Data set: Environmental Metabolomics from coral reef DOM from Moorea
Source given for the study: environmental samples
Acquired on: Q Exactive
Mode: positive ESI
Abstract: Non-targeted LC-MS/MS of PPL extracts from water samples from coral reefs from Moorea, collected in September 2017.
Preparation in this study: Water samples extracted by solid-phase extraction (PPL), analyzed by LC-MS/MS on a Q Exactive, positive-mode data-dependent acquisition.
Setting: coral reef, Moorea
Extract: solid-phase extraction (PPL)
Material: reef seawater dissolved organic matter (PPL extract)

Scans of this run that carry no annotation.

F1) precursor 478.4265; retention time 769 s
95.0859[3%]
109.1013[9%]
119.0860[3%]
137.0967[3%]
154.1229[44%]
186.1492[100%]
446.4040[6%]

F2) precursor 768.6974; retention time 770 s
184.0742[4%]
284.7947[1%]
287.0612[1%]
318.2542[1%]
357.7727[1%]
472.6700[1%]
487.4251[22%]
513.4389[20%]
768.6973[100%]

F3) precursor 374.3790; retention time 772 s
87.9774[2%]
91.0544[65%]
282.3157[13%]
374.3792[100%]

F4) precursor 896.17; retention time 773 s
91.0575[97%]
114.0739[9%]
149.0452[45%]
167.0558[100%]
221.0853[15%]
223.0643[16%]
225.0435[39%]
239.0958[59%]
281.0515[10%]
285.0104[20%]
299.0619[65%]
344.9770[17%]
355.0698[25%]
359.0291[17%]
400.9836[10%]
415.0369[13%]
418.9954[42%]
460.9513[13%]
475.0028[10%]
478.9643[6%]
489.0546[12%]
534.9716[45%]
549.0228[6%]
594.9362[13%]
608.9927[20%]
623.0425[19%]
668.9541[9%]
697.0549[11%]

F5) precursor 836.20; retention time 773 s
91.0576[82%]
114.0737[4%]
149.0452[41%]
167.0559[78%]
221.0850[10%]
223.0641[50%]
225.0431[55%]
227.0236[10%]
239.0950[34%]
281.0514[11%]
283.0310[4%]
285.0098[34%]
299.0618[100%]
344.9775[21%]
355.0703[62%]
359.0285[37%]
400.9865[5%]
415.0365[27%]
418.9957[47%]
429.0864[15%]
447.3488[3%]
460.9552[18%]
475.0045[26%]
478.9614[8%]
489.0556[4%]
493.0128[8%]
549.0197[11%]
563.0748[11%]

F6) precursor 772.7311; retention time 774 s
210.1857[100%]
227.2123[22%]
474.4327[8%]
491.4584[18%]

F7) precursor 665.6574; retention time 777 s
83.0858[5%]
97.1015[2%]
100.1123[91%]
117.1390[12%]
364.3584[18%]
366.3744[16%]
381.3852[53%]
383.4006[54%]
647.6465[100%]

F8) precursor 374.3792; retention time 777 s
87.9771[3%]
91.0544[59%]
282.3161[11%]
374.3792[100%]

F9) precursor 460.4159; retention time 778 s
79.0543[4%]
81.0699[5%]
91.0545[22%]
93.0701[39%]
95.0858[6%]
105.0697[4%]
107.0855[6%]
108.0806[4%]
109.0650[3%]
109.1010[4%]
110.0964[2%]
117.0699[3%]
119.0858[81%]
121.1010[4%]
125.0962[4%]
133.1008[3%]
136.1124[100%]
138.1283[3%]
151.1122[37%]
168.1387[38%]
310.3107[4%]
428.3906[10%]

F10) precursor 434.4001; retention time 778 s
91.0544[19%]
93.0701[35%]
95.0858[4%]
110.0966[5%]
119.0858[85%]
125.0966[3%]
136.1124[100%]
138.1280[4%]
151.1122[33%]
168.1386[42%]
284.2956[9%]
402.3713[7%]

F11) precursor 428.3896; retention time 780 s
91.0544[13%]
93.0701[9%]
119.0858[100%]
136.1124[26%]

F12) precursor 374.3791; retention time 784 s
90.9770[2%]
91.0544[52%]
282.3158[11%]
374.3794[100%]

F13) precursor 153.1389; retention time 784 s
79.9967[1%]
88.0044[1%]
89.0022[11%]
98.0074[3%]
100.0143[1%]
101.0113[2%]
112.0181[4%]
117.9597[2%]
135.9704[1%]
140.9758[1%]
153.1389[100%]

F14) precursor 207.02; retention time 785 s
115.9643[100%]
116.9721[5%]
133.9749[28%]
156.9911[8%]
165.9914[8%]
184.0019[12%]

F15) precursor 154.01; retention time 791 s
80.9956[5%]
81.0145[9%]
84.9600[100%]
89.0022[38%]
89.9509[10%]
89.9627[8%]
90.0010[80%]
90.0198[15%]
98.0075[14%]
99.0062[26%]
99.9873[19%]
101.0117[59%]
102.0109[6%]
102.9705[20%]
112.9669[98%]
112.9786[22%]
113.0169[20%]
113.9640[21%]
117.9595[10%]
117.9978[15%]
119.9574[18%]
126.0556[9%]
130.9679[6%]
130.9778[35%]
130.9893[22%]
137.9677[12%]
141.9588[11%]
148.9771[10%]

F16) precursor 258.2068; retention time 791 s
81.0702[7%]
83.0858[6%]
93.0700[3%]
95.0857[6%]
97.1013[4%]
107.0857[6%]
111.0806[2%]
121.1014[5%]
131.0857[2%]
135.1172[2%]
163.1485[20%]
173.1328[8%]
180.1750[20%]
181.1590[8%]
198.1856[4%]
208.1700[5%]
226.1807[100%]

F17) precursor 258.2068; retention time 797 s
79.0544[3%]
81.0702[12%]
83.0858[8%]
93.0701[5%]
95.0856[9%]
97.0648[4%]
97.1015[6%]
107.0857[8%]
109.1014[3%]
111.0806[4%]
121.1012[8%]
131.0856[4%]
135.1170[3%]
163.1485[26%]
173.1332[9%]
180.1751[29%]
181.1593[10%]
198.1855[4%]
208.1704[5%]
226.1808[100%]
